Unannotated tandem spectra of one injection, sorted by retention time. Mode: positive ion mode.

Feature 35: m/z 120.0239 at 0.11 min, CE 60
56.9657|4%  60.9873|7%  78.9977|22%  84.9604|9%  97.0081|100%  120.0239|39%

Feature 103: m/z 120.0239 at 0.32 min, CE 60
60.9873|8%  78.9977|23%  84.9604|6%  97.0081|100%  120.0239|40%

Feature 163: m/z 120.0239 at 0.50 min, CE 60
60.9873|7%  78.9977|20%  84.9604|5%  97.0082|100%  120.0239|38%

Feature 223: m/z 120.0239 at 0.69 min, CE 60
56.9657|3%  60.9873|9%  78.9978|21%  84.9604|5%  97.0081|100%  120.0239|34%

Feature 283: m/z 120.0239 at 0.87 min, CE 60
56.9657|3%  60.9873|8%  78.9977|24%  84.9604|5%  97.0081|100%  120.0239|36%

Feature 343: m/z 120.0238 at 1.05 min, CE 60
60.9873|7%  78.9977|23%  84.9603|6%  97.0081|100%  120.0238|37%

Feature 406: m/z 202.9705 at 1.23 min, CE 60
84.0816|4%  84.9605|4%  105.0038|3%  118.9862|10%  134.9995|4%  136.9964|100%  146.9810|4%  155.0070|56%  164.9914|91%  192.9863|34%

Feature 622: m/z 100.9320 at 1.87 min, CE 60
55.0551|100%  56.0504|24%  56.9656|5%  57.0343|4%  59.0500|30%  59.9311|5%  72.0815|3%  83.0498|14%  84.0813|3%  97.0082|7%

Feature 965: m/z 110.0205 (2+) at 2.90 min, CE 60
72.9379|16%  77.9992|4%  87.0047|100%  87.5064|6%  90.9482|10%  96.0099|22%  98.5126|5%  113.9640|69%  131.9744|30%

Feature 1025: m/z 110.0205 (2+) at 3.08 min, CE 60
55.9352|3%  72.9378|19%  77.9992|4%  87.0046|100%  87.5062|6%  90.9483|9%  96.0098|22%  98.5126|5%  113.9640|71%  131.9743|28%

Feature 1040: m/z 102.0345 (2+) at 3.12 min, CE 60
56.9657|100%  58.0660|8%  58.5054|5%  67.5107|28%  76.5159|19%  79.0186|21%  88.0238|20%  97.0082|10%

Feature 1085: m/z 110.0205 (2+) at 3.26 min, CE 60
72.9379|25%  77.9993|4%  87.0047|100%  87.5060|6%  90.9482|13%  96.0099|24%  98.5126|7%  113.9640|83%  131.9744|28%

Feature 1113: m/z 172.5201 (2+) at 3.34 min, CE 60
55.9353|29%  71.9301|100%  72.9379|74%  89.9405|47%  90.9038|44%  107.9509|55%  125.9612|59%  130.9666|40%  148.0394|25%  148.9771|79%

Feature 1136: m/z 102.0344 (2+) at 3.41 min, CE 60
56.9657|100%  58.0660|6%  58.5054|5%  61.0405|3%  67.5107|28%  76.5159|21%  79.0186|20%  88.0238|17%  97.0081|4%

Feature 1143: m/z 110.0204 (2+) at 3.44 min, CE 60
72.9379|23%  77.9994|3%  87.0046|100%  87.5056|4%  90.9482|11%  96.0098|22%  98.5126|6%  113.9640|85%  131.9743|33%

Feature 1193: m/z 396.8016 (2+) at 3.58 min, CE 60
67.0550|4%  69.0707|18%  72.0815|6%  79.0549|13%  96.0813|23%  113.1076|7%  114.0917|100%  115.0949|6%  209.1647|7%  322.2485|3%

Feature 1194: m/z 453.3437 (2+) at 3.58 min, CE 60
69.0707|17%  79.0549|12%  96.0813|24%  113.1077|8%  114.0917|100%  115.0950|4%  209.1648|11%  226.1914|4%  228.1592|5%  322.2486|3%

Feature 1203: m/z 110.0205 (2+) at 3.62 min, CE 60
72.9379|20%  77.9993|3%  87.0047|100%  87.5061|6%  90.9483|9%  96.0099|21%  98.5126|6%  113.9640|81%  131.9744|28%

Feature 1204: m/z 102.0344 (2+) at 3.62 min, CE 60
56.9657|100%  58.0660|7%  58.5054|4%  61.0405|3%  67.5107|30%  76.5159|19%  79.0186|19%  88.0238|17%

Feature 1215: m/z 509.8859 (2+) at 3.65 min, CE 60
79.0550|13%  92.3027|4%  96.0813|28%  113.1076|9%  114.0917|100%  115.0950|4%  209.1646|13%  226.1913|4%  227.1755|4%  228.1589|6%

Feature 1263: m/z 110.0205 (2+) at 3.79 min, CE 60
72.9379|20%  77.9993|4%  87.0047|100%  87.5062|7%  90.9483|11%  96.0099|27%  98.5126|8%  113.9640|81%  131.9744|30%

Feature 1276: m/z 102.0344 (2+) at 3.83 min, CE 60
56.9657|100%  58.0661|9%  58.5055|5%  61.0405|3%  67.5107|23%  76.5159|19%  79.0186|17%  88.0238|17%

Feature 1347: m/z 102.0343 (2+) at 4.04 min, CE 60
56.9657|100%  58.0660|9%  58.5055|5%  61.0405|4%  67.5107|22%  76.5159|21%  79.0185|19%  88.0238|21%

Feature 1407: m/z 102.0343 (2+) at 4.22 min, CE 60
56.9657|100%  58.0660|8%  58.5054|6%  67.5107|27%  76.5159|27%  79.0185|17%  88.0238|21%  92.3044|3%

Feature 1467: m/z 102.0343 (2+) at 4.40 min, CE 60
56.9657|100%  58.0660|11%  58.5054|5%  61.0404|4%  67.5107|28%  76.5159|25%  79.0185|18%  85.5211|3%  88.0237|19%

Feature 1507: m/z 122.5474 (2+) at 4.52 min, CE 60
56.9657|100%  58.5054|8%  67.5107|32%  70.0133|9%  76.5159|20%  79.0185|67%  88.0237|50%  90.5264|9%  99.5316|5%  107.0734|3%

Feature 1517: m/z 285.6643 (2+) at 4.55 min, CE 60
56.9657|100%  67.0550|18%  79.0549|16%  81.0706|20%  91.0547|20%  95.0861|19%  105.0703|18%  215.1195|19%  224.1247|25%  233.1297|16%

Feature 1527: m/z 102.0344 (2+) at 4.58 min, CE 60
56.9657|100%  58.0659|10%  58.5054|4%  60.0452|3%  61.0405|4%  67.5107|25%  76.5159|21%  79.0185|16%  88.0237|23%

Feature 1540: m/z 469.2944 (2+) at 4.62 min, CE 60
79.0549|49%  81.0705|86%  91.0548|60%  93.0704|52%  95.0860|51%  105.0703|83%  355.2625|53%  429.2300|76%  447.2417|100%  465.2518|65%

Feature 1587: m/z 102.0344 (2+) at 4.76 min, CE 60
56.9657|100%  58.0660|10%  58.5055|4%  60.0453|3%  67.5107|25%  76.5159|22%  79.0186|17%  88.0238|19%

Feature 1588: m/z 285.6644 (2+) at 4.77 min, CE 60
56.9657|100%  57.0708|54%  67.0552|30%  79.0550|22%  81.0707|31%  91.0547|20%  95.0859|30%  105.0702|24%  224.1246|48%  240.2319|92%

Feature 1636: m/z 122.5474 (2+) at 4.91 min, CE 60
56.9657|100%  58.5054|8%  67.5107|30%  70.0133|7%  76.5159|18%  79.0186|62%  79.5203|3%  88.0238|48%  90.5264|9%  99.5316|5%

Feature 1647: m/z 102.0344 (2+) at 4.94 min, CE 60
56.9657|100%  58.0660|11%  58.5055|4%  60.0451|4%  61.0405|4%  67.5107|26%  76.5159|24%  79.0186|18%  88.0238|21%

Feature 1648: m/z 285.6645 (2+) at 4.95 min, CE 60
55.0551|13%  56.9657|100%  67.0550|20%  79.0548|12%  81.0705|20%  95.0860|13%  105.0704|17%  215.1193|19%  224.1247|32%  233.1293|18%

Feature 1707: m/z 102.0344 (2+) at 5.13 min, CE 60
56.9657|100%  58.0660|16%  58.5055|4%  61.0405|4%  67.5107|26%  74.0973|3%  76.5159|24%  79.0185|19%  88.0238|20%  92.3036|4%

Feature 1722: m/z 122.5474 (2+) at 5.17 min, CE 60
56.9657|100%  58.5054|9%  67.5107|33%  70.0133|8%  76.5159|19%  79.0186|63%  88.0238|45%  90.5264|8%  99.5316|5%

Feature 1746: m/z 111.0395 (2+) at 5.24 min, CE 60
87.0047|27%  87.5059|24%  88.0048|92%  88.5034|21%  97.0100|96%  98.0078|24%  115.9644|100%  116.9722|31%  117.9598|19%  133.9748|25%

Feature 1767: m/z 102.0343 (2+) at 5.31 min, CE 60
56.9657|100%  58.0660|15%  58.5055|5%  61.0405|3%  67.5107|26%  76.5159|21%  79.0185|17%  88.0237|20%  97.0291|4%

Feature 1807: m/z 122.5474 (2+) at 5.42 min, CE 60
56.9657|100%  58.5054|8%  67.5107|29%  70.0133|8%  76.5159|18%  79.0186|66%  88.0237|46%  90.5264|8%  99.5316|5%

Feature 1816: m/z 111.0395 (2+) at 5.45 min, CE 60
87.0046|21%  87.5059|22%  88.0048|100%  88.5035|20%  89.0026|19%  97.0101|91%  115.9644|85%  116.9724|35%  117.9598|17%  133.9744|26%

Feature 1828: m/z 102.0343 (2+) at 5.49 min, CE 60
56.9657|100%  58.0660|12%  58.5054|4%  60.0453|4%  61.0405|4%  67.5107|24%  76.5159|24%  79.0186|16%  85.5210|4%  88.0238|21%

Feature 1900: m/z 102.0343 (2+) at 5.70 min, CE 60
56.9656|100%  58.0660|15%  58.5054|5%  60.0453|5%  61.0404|5%  67.5106|26%  76.5159|23%  79.0185|19%  88.0238|20%

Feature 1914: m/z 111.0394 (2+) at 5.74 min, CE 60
87.5056|17%  88.0048|100%  88.5033|25%  89.0024|18%  97.0100|98%  98.0078|22%  115.9643|96%  116.9722|31%  117.9600|20%  133.9746|31%

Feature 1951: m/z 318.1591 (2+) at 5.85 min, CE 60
55.0551|15%  56.9656|58%  120.0809|30%  121.0890|25%  138.0915|14%  180.1018|100%  224.0595|40%  240.0541|12%  242.0698|20%  349.1422|22%

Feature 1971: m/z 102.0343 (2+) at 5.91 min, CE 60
56.9657|100%  58.0661|13%  58.5054|8%  60.0453|4%  67.5107|24%  76.5159|24%  79.0185|20%  88.0237|20%

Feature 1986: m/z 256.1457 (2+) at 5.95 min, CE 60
56.9657|100%  57.0708|21%  67.0551|17%  91.0548|12%  215.1194|24%  224.1244|40%  224.6261|11%  233.1301|37%  233.6314|11%  363.1858|18%

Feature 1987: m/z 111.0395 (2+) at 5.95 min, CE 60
88.0048|94%  88.5035|20%  89.0026|22%  97.0100|100%  98.0077|26%  99.5126|20%  115.9644|92%  116.9722|37%  117.9598|21%  133.9745|28%

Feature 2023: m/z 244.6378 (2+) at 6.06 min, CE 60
55.0551|100%  59.9311|32%  67.0551|26%  91.0551|26%  92.3035|30%  116.9519|35%  119.0858|28%  134.9622|27%  157.1004|25%  198.2218|37%

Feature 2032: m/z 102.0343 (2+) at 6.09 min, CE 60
56.9657|100%  58.0660|17%  58.5054|5%  60.0452|4%  61.0404|4%  67.5107|19%  76.5159|25%  79.0185|15%  88.0237|23%

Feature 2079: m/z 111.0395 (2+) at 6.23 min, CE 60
57.9356|16%  87.5059|15%  88.0048|89%  88.5036|33%  97.0101|100%  98.0077|22%  113.9641|17%  115.9643|99%  116.9721|40%  133.9745|25%

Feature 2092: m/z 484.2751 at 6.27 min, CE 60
57.0343|13%  59.0500|71%  67.0550|4%  87.0446|100%  91.0546|3%  95.0860|3%  405.6764|3%

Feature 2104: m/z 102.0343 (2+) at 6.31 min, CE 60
56.9657|100%  58.0660|19%  58.5054|5%  60.0453|4%  61.0406|3%  67.5107|24%  76.5159|18%  79.0186|18%  88.0238|19%

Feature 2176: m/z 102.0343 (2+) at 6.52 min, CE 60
56.9657|100%  58.0660|20%  58.5054|4%  60.0453|5%  61.0405|5%  67.5106|26%  74.0972|5%  76.5158|23%  79.0186|20%  88.0238|19%

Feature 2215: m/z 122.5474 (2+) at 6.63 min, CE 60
56.9657|100%  58.5054|8%  67.5107|29%  70.0133|8%  76.5159|17%  79.0185|59%  88.0237|44%  90.5264|9%  99.5316|5%

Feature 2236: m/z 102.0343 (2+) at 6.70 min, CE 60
56.9657|100%  58.0660|22%  58.5054|5%  60.0453|7%  61.0404|4%  67.5107|30%  76.5159|21%  79.0185|15%  88.0237|22%

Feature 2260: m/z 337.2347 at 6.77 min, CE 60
55.0550|6%  67.0550|7%  79.0549|7%  81.0705|6%  91.0546|6%  95.0861|6%  105.0702|8%  119.0857|5%  129.0701|5%  337.2330|100%

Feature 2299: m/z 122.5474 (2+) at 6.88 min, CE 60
56.9657|100%  58.5054|8%  67.5107|30%  70.0133|8%  76.5159|18%  79.0185|62%  88.0237|47%  90.5264|10%  99.5316|6%

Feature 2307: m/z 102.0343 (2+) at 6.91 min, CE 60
56.9657|100%  58.0661|27%  58.5056|5%  60.0452|6%  61.0405|5%  67.5107|23%  76.5160|21%  79.0185|16%  88.0237|20%

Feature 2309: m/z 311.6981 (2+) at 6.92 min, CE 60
55.0551|24%  56.9657|100%  67.0552|25%  79.0550|18%  81.0705|22%  93.0705|21%  95.0860|24%  107.0859|17%  121.1016|20%  235.1527|21%

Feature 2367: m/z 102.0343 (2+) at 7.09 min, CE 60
56.9657|100%  58.0660|30%  58.5055|5%  60.0452|7%  61.0404|5%  67.5106|27%  76.5159|23%  79.0185|21%  88.0238|24%

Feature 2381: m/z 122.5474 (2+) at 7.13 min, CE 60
56.9657|100%  58.5054|8%  67.5107|31%  70.0133|8%  76.5159|18%  79.0185|68%  88.0237|48%  90.5264|9%  99.5316|6%

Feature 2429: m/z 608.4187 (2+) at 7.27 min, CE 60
91.0548|19%  93.0704|23%  95.0860|24%  105.0703|25%  107.0859|19%  119.0858|21%  357.2783|69%  413.2359|100%  431.2467|77%  449.2568|57%

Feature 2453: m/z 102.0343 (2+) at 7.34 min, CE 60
56.9657|100%  58.0660|30%  58.5054|5%  60.0453|9%  61.0405|5%  67.5107|25%  74.0972|6%  76.5159|17%  79.0185|18%  88.0237|19%

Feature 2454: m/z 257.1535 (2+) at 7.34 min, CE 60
56.9656|100%  60.0816|52%  67.0550|46%  79.0548|39%  81.0706|59%  91.0550|41%  93.0704|50%  95.0862|53%  105.0701|43%  225.1324|39%

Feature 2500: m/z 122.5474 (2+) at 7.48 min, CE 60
56.9657|100%  58.5054|8%  67.5107|31%  70.0133|9%  76.5159|19%  79.0186|67%  79.5204|3%  88.0238|51%  90.5265|10%  99.5316|6%

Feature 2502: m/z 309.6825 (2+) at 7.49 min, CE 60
55.0551|26%  56.9656|100%  79.0549|17%  81.0707|18%  91.0547|17%  93.0703|16%  95.0860|18%  105.0702|16%  248.1432|22%  286.6661|31%

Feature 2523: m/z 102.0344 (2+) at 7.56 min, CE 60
56.9657|100%  58.0660|34%  58.5055|6%  60.0453|7%  61.0405|8%  67.5107|26%  76.5158|20%  79.0185|15%  88.0237|23%

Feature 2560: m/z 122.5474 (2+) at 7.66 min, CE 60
56.9657|100%  58.5054|7%  67.5107|28%  70.0133|7%  76.5159|18%  79.0186|64%  88.0238|49%  90.5265|10%  97.0289|3%  99.5317|6%

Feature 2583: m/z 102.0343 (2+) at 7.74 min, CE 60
56.9657|100%  58.0660|47%  60.0452|7%  61.0405|8%  67.5107|19%  74.0972|7%  76.5159|25%  79.0186|19%  88.0238|27%  92.3051|6%

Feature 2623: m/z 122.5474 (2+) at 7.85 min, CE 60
56.9657|100%  58.5054|8%  67.5107|28%  70.0133|8%  76.5159|18%  79.0186|65%  88.0238|49%  90.5264|10%  99.5317|6%  107.0734|3%

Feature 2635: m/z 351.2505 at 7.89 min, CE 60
55.0550|4%  56.9658|4%  67.0550|5%  79.0551|4%  81.0705|6%  91.0550|2%  95.0499|4%  123.0442|5%  125.9229|4%  351.2500|100%

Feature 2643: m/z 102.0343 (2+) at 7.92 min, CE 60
56.9657|100%  58.0660|48%  60.0452|11%  61.0405|9%  67.5107|22%  74.0972|10%  76.5159|29%  79.0185|18%  88.0237|18%

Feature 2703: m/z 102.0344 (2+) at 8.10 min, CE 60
56.9657|100%  58.0660|55%  60.0452|13%  61.0404|9%  67.5106|21%  74.0973|8%  76.5159|22%  79.0185|14%  88.0237|25%

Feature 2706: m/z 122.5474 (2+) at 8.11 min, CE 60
56.9657|100%  58.5054|7%  67.5107|29%  70.0133|7%  76.5159|19%  79.0185|62%  88.0237|53%  90.5264|10%  99.5316|7%  107.0733|3%

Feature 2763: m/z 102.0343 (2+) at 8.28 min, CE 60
56.9656|100%  58.0660|70%  58.5054|7%  60.0452|13%  61.0403|12%  67.5107|22%  74.0972|12%  76.5159|20%  79.0184|19%  88.0237|23%

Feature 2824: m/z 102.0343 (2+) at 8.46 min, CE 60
56.9657|95%  58.0660|100%  58.5054|8%  60.0453|16%  61.0404|14%  67.5107|26%  74.0972|16%  76.5160|20%  79.0186|20%  88.0237|17%

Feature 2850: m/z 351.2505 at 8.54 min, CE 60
55.0550|3%  67.0550|4%  79.0552|3%  81.0705|6%  93.0705|4%  95.0861|3%  105.0705|4%  109.9462|2%  119.0863|2%  351.2500|100%

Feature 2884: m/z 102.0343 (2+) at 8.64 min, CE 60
56.9656|69%  58.0660|100%  60.0452|15%  61.0404|14%  61.0486|6%  67.5107|15%  74.0972|18%  76.5158|17%  79.0185|17%  88.0237|15%

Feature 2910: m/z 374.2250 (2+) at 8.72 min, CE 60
59.0500|63%  87.0447|21%  91.0547|14%  118.0655|25%  146.0963|100%  160.1119|25%  180.1277|20%  189.1333|38%  319.2183|18%  337.2265|13%

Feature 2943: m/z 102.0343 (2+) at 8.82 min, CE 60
56.9657|55%  58.0660|100%  60.0453|13%  61.0404|12%  61.0486|6%  67.5107|17%  74.0972|20%  76.5160|8%  79.0186|10%  88.0238|10%

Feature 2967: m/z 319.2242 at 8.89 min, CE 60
67.0549|13%  81.0707|21%  105.0701|15%  123.0445|12%  319.2233|100%

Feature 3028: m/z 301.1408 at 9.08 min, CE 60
55.0552|81%  57.0707|98%  67.0551|100%  69.0705|49%  81.0706|62%  91.0548|49%  93.0705|53%  100.9053|60%  120.8318|45%  187.2226|45%

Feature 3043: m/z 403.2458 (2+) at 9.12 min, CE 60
59.0500|72%  87.0447|28%  91.0548|17%  118.0655|18%  146.0964|100%  160.1118|16%  180.1281|23%  189.1330|47%  241.1562|14%  319.2181|16%

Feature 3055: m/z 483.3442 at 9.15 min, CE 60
55.0550|1%  57.0708|1%  59.0499|2%  79.0548|1%  82.9758|1%  91.0549|1%  483.3449|100%

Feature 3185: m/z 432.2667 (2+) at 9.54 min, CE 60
87.0446|29%  91.0548|15%  118.0650|19%  132.0806|14%  146.0965|100%  160.1119|15%  180.1275|30%  189.1332|47%  279.1845|16%  319.2171|16%

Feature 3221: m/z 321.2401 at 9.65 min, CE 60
55.0552|15%  57.0709|11%  67.0549|8%  69.0705|9%  79.0545|13%  81.0706|16%  90.9662|9%  142.1625|9%  309.0088|9%  321.2387|100%

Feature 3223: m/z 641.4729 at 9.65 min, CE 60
343.2218|100%

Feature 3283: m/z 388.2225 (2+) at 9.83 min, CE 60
59.0500|100%  87.0447|59%  91.0547|19%  118.0656|14%  146.0963|90%  147.0999|11%  180.1276|34%  204.1379|12%  319.2168|33%  423.2636|15%

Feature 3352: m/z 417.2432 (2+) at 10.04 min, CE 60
59.0500|82%  87.0446|52%  91.0547|21%  118.0652|18%  146.0965|100%  180.1277|57%  204.1384|16%  232.1517|18%  319.2161|36%  423.2636|14%

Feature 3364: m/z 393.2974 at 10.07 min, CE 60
55.0549|10%  57.0708|11%  70.0660|12%  91.0550|12%  93.0703|10%  95.0862|11%  105.0707|22%  119.0860|10%  281.1719|14%  393.2977|100%

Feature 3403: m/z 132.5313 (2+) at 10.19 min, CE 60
88.0049|15%  89.0025|100%  97.0100|11%  98.0077|87%  100.5104|36%  109.5156|9%  115.9643|15%  117.9598|72%  118.9677|25%  135.9701|22%

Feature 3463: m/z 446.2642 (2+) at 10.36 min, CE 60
73.0475|12%  87.0447|43%  91.0580|20%  118.0652|17%  146.0965|100%  158.0969|13%  180.1278|55%  204.1387|16%  232.1511|22%  319.2166|31%

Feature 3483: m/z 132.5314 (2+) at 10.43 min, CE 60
88.0049|14%  89.0026|96%  97.0101|13%  98.0078|100%  100.5104|31%  109.5156|13%  115.9644|14%  117.9598|75%  118.9677|25%  135.9701|21%

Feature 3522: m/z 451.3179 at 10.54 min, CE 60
55.0550|5%  57.0708|3%  67.0549|5%  79.0548|3%  81.0705|3%  89.0600|5%  93.0707|3%  185.7971|3%  279.7314|3%  451.3171|100%

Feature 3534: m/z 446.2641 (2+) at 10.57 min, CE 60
87.0446|55%  91.0545|13%  118.0652|16%  130.0651|13%  146.0965|100%  180.1278|50%  203.1307|13%  204.1384|15%  319.2166|31%  423.2620|12%

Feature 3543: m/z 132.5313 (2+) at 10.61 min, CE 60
88.0048|13%  89.0026|96%  97.0101|16%  98.0078|100%  100.5104|31%  109.5157|13%  115.9644|15%  117.9598|85%  118.9678|28%  135.9702|24%

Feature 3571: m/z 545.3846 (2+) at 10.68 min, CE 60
85.1018|21%  87.0448|32%  89.0603|100%  91.0548|67%  93.0704|33%  95.0497|35%  103.0549|19%  121.0650|58%  133.0861|54%  289.2527|16%

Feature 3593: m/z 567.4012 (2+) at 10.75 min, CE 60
81.0705|47%  89.0603|91%  91.0548|85%  93.0704|69%  95.0861|100%  105.0704|71%  107.0859|60%  119.0858|73%  121.0650|46%  133.0862|38%

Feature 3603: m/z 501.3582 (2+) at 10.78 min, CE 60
71.0863|48%  85.1018|29%  87.0447|37%  89.0603|100%  91.0547|55%  93.0704|31%  95.0497|33%  121.0651|69%  133.0861|57%  501.3529|37%

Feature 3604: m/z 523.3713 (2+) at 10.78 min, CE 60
73.0292|20%  85.1018|25%  87.0447|26%  89.0603|100%  91.0547|41%  93.0703|27%  95.0495|25%  121.0650|58%  133.0860|32%  177.1120|13%

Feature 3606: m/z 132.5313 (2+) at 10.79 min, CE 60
88.0049|14%  89.0026|100%  97.0100|13%  98.0078|92%  100.5104|31%  109.5156|11%  115.9644|14%  117.9598|82%  118.9678|24%  135.9702|22%

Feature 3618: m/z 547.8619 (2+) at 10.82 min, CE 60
85.1017|35%  87.0445|22%  89.0604|67%  91.0546|31%  92.3048|28%  133.0862|28%  857.5547|25%  901.5836|22%  909.5029|100%  910.5020|29%

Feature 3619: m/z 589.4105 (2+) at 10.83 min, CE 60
85.1020|20%  87.0446|28%  89.0603|100%  91.0549|47%  92.3024|14%  93.0705|25%  95.0498|21%  105.0701|18%  121.0649|29%  133.0860|47%

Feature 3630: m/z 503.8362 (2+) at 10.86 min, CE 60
71.0863|41%  85.1017|27%  87.0446|25%  89.0602|34%  91.0547|18%  92.3044|28%  146.0965|45%  180.1274|41%  821.4485|100%  822.4519|35%

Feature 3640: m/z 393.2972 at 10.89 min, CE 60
67.0549|9%  69.0709|8%  81.0706|13%  86.0972|9%  91.0548|8%  95.0859|10%  109.1016|10%  123.0443|9%  281.1727|8%  393.2971|100%

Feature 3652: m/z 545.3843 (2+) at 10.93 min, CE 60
85.1017|22%  87.0445|31%  89.0603|100%  91.0548|58%  92.3044|20%  93.0703|25%  95.0497|29%  121.0649|55%  133.0862|40%  177.1119|20%

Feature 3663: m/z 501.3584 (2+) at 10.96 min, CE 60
71.0862|46%  73.0291|21%  85.1019|32%  87.0447|37%  89.0602|100%  91.0548|53%  93.0704|35%  95.0495|38%  121.0650|68%  133.0860|53%

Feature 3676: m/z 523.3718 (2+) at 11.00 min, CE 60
73.0290|18%  85.1019|26%  87.0447|26%  89.0603|100%  91.0547|64%  93.0703|28%  95.0498|37%  121.0651|62%  133.0861|55%  165.0909|15%

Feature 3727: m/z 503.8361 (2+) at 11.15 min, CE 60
71.0862|43%  85.1019|38%  87.0447|34%  89.0604|51%  91.0548|33%  121.0652|25%  146.0967|54%  813.5302|22%  821.4489|100%  822.4534|41%

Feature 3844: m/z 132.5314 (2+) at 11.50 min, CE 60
88.0049|16%  89.0026|100%  97.0100|14%  98.0078|93%  100.5104|38%  109.5156|12%  115.9644|14%  117.9598|79%  118.9677|28%  135.9702|22%

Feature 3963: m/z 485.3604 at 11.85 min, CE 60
53.9289|3%  67.0552|3%  96.8575|2%  457.7730|2%  485.3600|100%

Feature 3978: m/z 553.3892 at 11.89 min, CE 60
57.0707|8%  313.1805|100%  407.3387|7%  512.8943|8%

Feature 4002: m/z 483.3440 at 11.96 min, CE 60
55.0551|5%  57.0709|3%  59.0500|3%  67.0550|3%  81.0707|3%  91.0550|5%  92.0350|3%  95.0862|3%  483.3412|100%

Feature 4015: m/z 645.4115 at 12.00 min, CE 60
55.0551|73%  57.0707|96%  59.0499|80%  67.0552|70%  69.0657|54%  73.0292|73%  81.0707|71%  89.0603|56%  493.2904|100%  561.3514|71%

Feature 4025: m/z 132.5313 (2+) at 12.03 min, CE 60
88.0048|12%  89.0026|100%  97.0101|14%  98.0078|94%  100.5105|40%  109.5157|15%  115.9644|13%  117.9598|75%  118.9678|24%  135.9702|24%

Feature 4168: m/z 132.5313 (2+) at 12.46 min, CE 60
88.0049|13%  89.0026|100%  97.0100|13%  98.0078|83%  100.5104|33%  109.5156|11%  115.9644|14%  117.9598|68%  118.9677|22%  135.9701|21%

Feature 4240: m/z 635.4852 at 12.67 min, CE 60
55.0550|7%  57.0703|6%  81.0705|9%  87.0451|8%  201.1244|7%  203.1067|6%  325.9315|6%  635.4855|100%

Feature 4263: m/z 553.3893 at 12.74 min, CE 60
67.0550|19%  126.1081|15%  197.8404|17%  313.1805|100%

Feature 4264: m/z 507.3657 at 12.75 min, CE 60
55.0551|14%  81.0707|17%  95.0864|16%  147.9391|14%  242.7846|14%  305.1267|14%  319.8945|14%  392.3839|14%  408.1805|15%  507.3633|100%

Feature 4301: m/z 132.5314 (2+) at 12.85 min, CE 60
88.0049|14%  89.0026|100%  97.0100|12%  98.0078|91%  100.5105|39%  109.5157|12%  115.9645|16%  117.9599|83%  118.9679|25%  135.9701|24%

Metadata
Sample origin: Rattus norvegicus
MS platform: Thermo Q Exactive Orbitrap
Preparation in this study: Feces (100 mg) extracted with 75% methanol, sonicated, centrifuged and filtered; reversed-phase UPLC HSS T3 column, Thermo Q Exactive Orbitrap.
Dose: 0.07875 g/kg body weight
Health: CCl4-induced liver fibrosis
Treatment: Rhododendron molle extract
Material: feces
Time: 2 weeks
Data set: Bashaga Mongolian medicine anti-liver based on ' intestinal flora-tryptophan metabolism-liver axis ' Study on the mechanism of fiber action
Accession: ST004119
